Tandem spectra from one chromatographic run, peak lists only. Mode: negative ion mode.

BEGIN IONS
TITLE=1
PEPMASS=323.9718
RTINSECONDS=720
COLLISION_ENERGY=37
64.018 21
78.990 22
79.000 23
126.905 999
165.889 25
251.950 47
277.130 24
END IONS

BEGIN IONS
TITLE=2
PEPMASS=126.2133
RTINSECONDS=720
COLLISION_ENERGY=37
51.281 787
82.590 999
END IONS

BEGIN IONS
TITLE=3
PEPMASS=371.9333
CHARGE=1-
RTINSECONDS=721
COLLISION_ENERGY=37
126.905 999
END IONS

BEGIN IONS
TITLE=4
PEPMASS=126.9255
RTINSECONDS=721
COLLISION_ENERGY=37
126.905 999
127.051 9
END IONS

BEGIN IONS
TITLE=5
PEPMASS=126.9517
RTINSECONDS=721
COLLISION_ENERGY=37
126.905 999
127.052 9
END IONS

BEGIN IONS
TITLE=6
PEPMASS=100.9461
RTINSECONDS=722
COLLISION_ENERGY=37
57.034 7
84.951 42
100.946 999
END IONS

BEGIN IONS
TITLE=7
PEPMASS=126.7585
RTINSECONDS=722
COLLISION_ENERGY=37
126.905 999
127.051 13
END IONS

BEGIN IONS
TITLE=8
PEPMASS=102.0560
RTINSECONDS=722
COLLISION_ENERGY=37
54.208 120
70.295 134
72.358 222
102.056 999
END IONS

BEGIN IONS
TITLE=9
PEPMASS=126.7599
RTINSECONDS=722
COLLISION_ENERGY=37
126.905 999
127.048 9
END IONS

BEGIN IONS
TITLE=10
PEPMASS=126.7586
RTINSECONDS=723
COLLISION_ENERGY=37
126.905 999
127.049 12
END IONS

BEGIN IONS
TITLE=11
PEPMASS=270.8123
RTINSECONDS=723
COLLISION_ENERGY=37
126.905 999
270.813 16
END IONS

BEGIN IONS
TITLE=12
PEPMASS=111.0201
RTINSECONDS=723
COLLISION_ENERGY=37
64.019 332
111.020 999
END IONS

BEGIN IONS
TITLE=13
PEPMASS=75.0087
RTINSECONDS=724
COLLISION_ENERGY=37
72.993 73
75.009 999
END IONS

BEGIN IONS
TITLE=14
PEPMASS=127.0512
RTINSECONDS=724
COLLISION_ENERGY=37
126.905 999
127.052 8
END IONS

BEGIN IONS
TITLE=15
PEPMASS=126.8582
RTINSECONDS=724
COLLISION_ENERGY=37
126.905 999
127.051 9
END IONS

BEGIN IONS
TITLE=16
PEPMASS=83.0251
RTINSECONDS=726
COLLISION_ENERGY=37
56.001 11
71.034 51
83.025 999
END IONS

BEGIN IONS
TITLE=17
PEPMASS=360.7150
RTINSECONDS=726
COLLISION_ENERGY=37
73.014 70
116.921 56
126.905 827
360.715 999
END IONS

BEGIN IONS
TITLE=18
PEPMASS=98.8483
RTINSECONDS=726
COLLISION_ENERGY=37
82.954 999
END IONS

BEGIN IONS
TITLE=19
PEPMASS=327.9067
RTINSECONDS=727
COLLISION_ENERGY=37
71.855 19
126.905 999
END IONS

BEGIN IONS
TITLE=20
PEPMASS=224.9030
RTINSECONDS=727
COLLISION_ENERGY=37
50.870 18
59.451 18
59.825 20
64.127 24
72.643 32
80.514 18
100.946 33
126.905 999
133.326 18
224.905 21
END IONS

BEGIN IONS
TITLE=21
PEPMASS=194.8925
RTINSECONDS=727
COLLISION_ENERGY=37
71.633 18
126.905 999
194.893 26
END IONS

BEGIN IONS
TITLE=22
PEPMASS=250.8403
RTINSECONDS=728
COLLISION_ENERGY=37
100.946 999
126.905 117
146.168 11
250.840 178
END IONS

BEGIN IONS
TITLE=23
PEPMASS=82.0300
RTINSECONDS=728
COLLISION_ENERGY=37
65.999 137
75.994 145
82.030 999
END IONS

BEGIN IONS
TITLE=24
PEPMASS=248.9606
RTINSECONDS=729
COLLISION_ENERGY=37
98.949 999
112.986 31
126.905 114
END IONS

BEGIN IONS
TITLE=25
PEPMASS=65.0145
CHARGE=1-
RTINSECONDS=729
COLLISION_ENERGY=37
64.007 59
65.014 999
END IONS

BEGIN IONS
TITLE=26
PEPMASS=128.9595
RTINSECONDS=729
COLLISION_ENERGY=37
54.006 895
55.062 754
57.299 846
57.705 691
59.514 793
87.674 766
95.677 736
111.542 835
112.672 871
118.347 999
END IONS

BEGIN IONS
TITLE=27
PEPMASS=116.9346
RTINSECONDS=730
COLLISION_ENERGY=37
73.029 783
90.010 374
116.935 999
END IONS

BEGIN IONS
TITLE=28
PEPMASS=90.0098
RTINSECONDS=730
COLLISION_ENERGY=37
58.854 101
59.480 108
63.547 112
90.010 999
END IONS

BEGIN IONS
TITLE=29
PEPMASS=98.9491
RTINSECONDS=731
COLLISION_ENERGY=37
82.954 39
98.949 999
END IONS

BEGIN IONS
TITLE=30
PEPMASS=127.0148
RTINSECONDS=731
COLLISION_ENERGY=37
126.905 999
END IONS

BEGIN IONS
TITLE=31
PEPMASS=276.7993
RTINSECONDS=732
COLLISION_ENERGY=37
126.905 999
276.799 853
END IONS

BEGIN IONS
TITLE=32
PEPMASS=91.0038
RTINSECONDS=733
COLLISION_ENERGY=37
50.003 999
51.572 634
55.712 618
56.744 670
61.523 635
74.122 669
END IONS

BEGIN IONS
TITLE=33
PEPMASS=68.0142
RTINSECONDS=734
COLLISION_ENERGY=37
50.003 913
65.998 20
68.014 999
END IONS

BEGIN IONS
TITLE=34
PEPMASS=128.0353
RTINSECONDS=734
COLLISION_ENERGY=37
61.203 70
63.323 58
70.187 57
71.942 86
71.945 101
82.513 63
119.530 58
126.379 64
126.479 65
128.036 999
END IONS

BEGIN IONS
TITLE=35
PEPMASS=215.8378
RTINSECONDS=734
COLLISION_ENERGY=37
62.197 15
77.585 17
81.746 17
126.905 558
215.838 999
END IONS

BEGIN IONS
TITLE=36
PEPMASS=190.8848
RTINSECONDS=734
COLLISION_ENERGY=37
52.682 42
67.413 40
71.346 42
71.714 40
72.466 46
74.395 42
76.227 54
153.749 45
174.890 326
190.885 999
END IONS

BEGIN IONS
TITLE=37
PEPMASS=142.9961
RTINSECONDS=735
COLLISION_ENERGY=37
72.958 83
72.985 78
75.009 999
89.015 116
101.942 88
END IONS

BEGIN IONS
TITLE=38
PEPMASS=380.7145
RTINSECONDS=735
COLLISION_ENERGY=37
126.905 999
380.715 142
END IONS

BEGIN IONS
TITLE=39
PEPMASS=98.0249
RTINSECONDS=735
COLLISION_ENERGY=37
56.255 582
57.504 688
58.840 700
63.342 655
74.564 828
77.975 927
94.263 593
98.025 999
END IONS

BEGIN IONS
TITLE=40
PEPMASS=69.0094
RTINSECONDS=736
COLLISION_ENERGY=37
51.007 32
62.767 23
66.696 22
69.009 999
END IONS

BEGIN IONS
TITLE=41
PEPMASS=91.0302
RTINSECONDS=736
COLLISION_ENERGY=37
64.019 123
77.628 69
91.030 999
END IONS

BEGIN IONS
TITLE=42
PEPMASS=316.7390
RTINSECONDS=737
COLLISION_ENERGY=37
104.941 17
112.986 89
115.035 17
124.017 18
126.905 357
127.987 17
273.169 19
316.739 999
END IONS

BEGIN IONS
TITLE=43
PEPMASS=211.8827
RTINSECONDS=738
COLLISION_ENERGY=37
125.500 53
126.905 999
168.383 44
211.883 94
END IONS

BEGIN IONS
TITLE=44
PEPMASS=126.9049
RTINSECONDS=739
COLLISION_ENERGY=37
126.905 999
END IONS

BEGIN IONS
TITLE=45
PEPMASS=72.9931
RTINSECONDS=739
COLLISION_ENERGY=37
56.096 204
68.188 207
72.993 999
END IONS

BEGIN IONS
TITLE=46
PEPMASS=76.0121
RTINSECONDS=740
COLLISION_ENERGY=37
72.491 142
76.012 999
END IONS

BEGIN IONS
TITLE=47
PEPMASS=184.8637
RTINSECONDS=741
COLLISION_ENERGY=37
56.298 32
97.523 39
102.332 32
126.905 999
184.864 388
END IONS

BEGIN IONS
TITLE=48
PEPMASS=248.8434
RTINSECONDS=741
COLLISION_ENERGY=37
71.028 25
98.949 999
112.986 24
126.905 107
248.843 151
END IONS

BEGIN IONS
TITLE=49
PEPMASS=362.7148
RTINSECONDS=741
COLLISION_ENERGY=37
58.030 65
71.323 300
103.323 64
126.905 813
129.467 65
132.265 64
224.469 81
362.716 999
END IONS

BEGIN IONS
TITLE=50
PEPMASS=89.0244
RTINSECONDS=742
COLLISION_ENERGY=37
52.917 84
72.060 131
72.063 104
89.024 999
END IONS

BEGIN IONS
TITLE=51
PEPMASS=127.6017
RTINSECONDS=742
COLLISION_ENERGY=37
54.894 999
103.036 892
END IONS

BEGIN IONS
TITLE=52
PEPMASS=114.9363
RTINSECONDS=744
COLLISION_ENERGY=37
54.940 21
73.041 41
114.936 999
END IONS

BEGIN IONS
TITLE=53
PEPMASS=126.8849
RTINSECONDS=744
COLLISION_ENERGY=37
126.905 999
127.049 8
END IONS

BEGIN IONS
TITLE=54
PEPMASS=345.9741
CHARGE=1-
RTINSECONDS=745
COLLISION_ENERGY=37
74.733 139
100.946 999
100.952 151
108.519 151
END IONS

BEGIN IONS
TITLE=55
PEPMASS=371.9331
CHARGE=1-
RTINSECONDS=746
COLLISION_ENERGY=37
126.905 999
END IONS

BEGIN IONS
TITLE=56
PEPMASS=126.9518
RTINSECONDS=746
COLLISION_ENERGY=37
126.905 999
127.050 5
END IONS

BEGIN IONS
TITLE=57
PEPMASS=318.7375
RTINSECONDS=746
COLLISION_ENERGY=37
70.022 48
126.905 328
213.001 59
318.738 999
END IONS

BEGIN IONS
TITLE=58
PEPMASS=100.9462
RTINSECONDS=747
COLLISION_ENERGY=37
84.951 41
100.946 999
END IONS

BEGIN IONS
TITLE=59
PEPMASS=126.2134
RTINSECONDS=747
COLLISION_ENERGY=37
51.155 150
59.556 174
66.907 155
75.906 146
126.216 999
END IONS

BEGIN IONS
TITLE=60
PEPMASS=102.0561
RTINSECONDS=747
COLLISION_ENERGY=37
50.466 118
55.886 129
62.067 143
62.375 113
72.358 222
96.697 112
102.056 999
END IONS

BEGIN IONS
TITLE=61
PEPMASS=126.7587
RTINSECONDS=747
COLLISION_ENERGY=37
126.905 999
END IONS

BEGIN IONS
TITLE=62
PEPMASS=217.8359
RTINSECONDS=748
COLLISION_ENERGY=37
73.559 51
90.487 54
94.056 47
98.831 62
126.905 392
212.683 53
217.836 999
END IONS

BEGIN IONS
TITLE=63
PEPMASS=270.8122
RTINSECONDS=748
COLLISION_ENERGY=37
126.905 999
270.813 20
END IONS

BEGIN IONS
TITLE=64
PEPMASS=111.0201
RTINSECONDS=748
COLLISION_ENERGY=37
53.593 223
54.268 211
59.411 224
59.804 271
67.266 230
86.363 225
95.264 236
111.020 999
END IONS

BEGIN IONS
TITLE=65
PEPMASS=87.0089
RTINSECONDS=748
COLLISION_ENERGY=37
53.852 802
54.383 838
81.686 999
END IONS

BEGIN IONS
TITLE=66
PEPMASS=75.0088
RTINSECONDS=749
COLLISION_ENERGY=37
72.993 59
75.009 999
END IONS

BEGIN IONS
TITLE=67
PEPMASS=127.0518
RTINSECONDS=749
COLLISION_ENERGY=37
126.905 999
127.050 8
END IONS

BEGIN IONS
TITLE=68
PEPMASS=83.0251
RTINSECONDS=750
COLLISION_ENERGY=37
67.525 17
72.231 30
83.025 999
END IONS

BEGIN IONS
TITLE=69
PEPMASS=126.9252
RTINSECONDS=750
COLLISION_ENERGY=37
126.905 999
127.049 10
END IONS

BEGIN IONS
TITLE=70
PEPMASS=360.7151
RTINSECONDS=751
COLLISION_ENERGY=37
70.979 45
78.959 90
126.905 999
134.047 318
136.955 47
232.105 55
245.266 51
360.714 688
END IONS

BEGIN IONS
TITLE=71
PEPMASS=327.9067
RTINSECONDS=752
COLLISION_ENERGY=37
126.905 999
END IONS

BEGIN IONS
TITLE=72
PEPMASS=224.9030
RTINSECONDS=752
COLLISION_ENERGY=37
100.946 15
114.839 13
126.905 999
224.903 20
END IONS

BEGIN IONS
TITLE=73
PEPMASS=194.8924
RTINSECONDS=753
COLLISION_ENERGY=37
71.633 12
126.905 999
194.893 41
END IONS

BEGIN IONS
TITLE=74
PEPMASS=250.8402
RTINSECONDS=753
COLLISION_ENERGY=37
100.946 999
126.905 156
250.840 156
END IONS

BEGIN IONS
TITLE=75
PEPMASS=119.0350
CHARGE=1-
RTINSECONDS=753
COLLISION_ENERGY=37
65.015 103
72.993 155
75.009 160
92.025 194
119.036 999
END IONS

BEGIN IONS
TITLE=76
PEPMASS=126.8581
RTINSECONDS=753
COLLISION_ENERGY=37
126.905 999
127.051 7
END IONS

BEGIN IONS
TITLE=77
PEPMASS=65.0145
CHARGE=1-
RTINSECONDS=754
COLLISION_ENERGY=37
64.007 43
64.960 5
65.014 999
65.067 5
END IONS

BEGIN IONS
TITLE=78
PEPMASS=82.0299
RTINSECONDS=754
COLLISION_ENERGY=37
57.430 195
72.319 325
82.030 999
END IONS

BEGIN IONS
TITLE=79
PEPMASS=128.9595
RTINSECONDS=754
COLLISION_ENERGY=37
56.458 970
59.451 854
90.016 877
102.319 999
108.775 966
END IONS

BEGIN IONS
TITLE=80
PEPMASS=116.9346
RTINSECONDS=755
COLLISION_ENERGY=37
65.014 68
73.030 800
90.010 370
96.953 55
110.977 52
116.935 999
END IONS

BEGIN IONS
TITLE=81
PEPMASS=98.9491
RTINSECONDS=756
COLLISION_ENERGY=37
82.954 45
98.949 999
END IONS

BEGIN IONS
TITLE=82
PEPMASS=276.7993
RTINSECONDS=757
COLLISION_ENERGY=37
126.905 999
276.799 934
END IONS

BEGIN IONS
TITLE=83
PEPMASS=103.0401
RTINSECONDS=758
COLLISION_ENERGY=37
59.014 999
72.986 24
103.040 106
END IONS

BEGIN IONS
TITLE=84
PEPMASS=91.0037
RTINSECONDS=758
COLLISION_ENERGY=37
72.810 999
END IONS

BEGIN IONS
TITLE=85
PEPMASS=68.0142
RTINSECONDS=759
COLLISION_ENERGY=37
50.003 959
52.252 13
65.857 14
65.999 22
68.014 999
END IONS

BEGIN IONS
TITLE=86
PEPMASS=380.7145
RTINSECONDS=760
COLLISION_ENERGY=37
126.905 999
380.715 146
END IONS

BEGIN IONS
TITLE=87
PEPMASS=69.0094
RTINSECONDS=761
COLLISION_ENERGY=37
51.007 50
66.037 22
69.009 999
END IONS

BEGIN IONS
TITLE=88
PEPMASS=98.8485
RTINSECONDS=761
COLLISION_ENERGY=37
82.954 999
END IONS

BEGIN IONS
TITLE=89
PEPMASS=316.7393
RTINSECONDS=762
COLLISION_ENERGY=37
72.077 34
112.986 58
126.905 217
316.740 999
END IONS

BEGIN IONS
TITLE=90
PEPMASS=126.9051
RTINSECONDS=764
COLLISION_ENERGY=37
126.905 999
END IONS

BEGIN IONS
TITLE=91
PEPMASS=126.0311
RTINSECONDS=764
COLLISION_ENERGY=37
60.636 209
126.031 999
END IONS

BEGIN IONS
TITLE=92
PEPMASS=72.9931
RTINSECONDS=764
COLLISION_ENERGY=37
53.455 452
64.194 434
72.993 999
END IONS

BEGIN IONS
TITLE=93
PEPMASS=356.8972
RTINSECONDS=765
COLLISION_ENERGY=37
73.276 31
126.905 999
144.658 26
221.488 24
235.851 22
END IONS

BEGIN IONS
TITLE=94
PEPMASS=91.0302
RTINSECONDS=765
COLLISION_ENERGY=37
54.097 74
72.489 114
85.698 62
91.030 999
END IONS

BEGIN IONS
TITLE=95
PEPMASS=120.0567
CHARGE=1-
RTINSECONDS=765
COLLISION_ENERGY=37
81.948 30
89.113 34
104.939 36
120.057 999
END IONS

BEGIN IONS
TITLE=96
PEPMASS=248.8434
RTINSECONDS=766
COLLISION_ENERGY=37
71.027 15
98.949 999
112.986 25
126.905 101
248.843 143
END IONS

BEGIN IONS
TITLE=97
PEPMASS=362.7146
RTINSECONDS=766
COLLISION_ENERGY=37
58.675 50
62.011 53
72.667 70
74.367 64
116.811 57
126.905 723
362.715 999
END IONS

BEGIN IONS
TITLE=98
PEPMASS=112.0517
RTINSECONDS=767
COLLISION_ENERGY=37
50.102 97
55.884 92
59.125 109
92.466 102
112.052 999
END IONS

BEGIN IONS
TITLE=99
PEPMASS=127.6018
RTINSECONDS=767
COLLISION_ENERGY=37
84.912 999
115.935 853
END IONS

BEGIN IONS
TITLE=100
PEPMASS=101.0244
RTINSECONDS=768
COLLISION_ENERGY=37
84.951 999
END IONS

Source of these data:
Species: Mus musculus
Acquired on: Thermo Q Exactive Plus Orbitrap
Preparation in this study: Hepatocytes extracted on dry ice with 80:20 methanol:water, dried, reconstituted in acetonitrile:methanol:water; mixed mode HILICpak VT50 2D column, Q Exactive Plus, negative ESI, full MS 65-975 m/z.
Sample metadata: genotype: GLS2 knockout; material: primary hepatocytes; treatment: 5 mM glutamine resupply after glutamine-free medium; time: 60 min after glutamine; chromatography: Other; HILICpak VT50 2D column (150 mm x 2.0 mm, 5 µm particle size, Shodex, Japan)
Project: GLS2KO vs WT mouse hepatocytes
Repository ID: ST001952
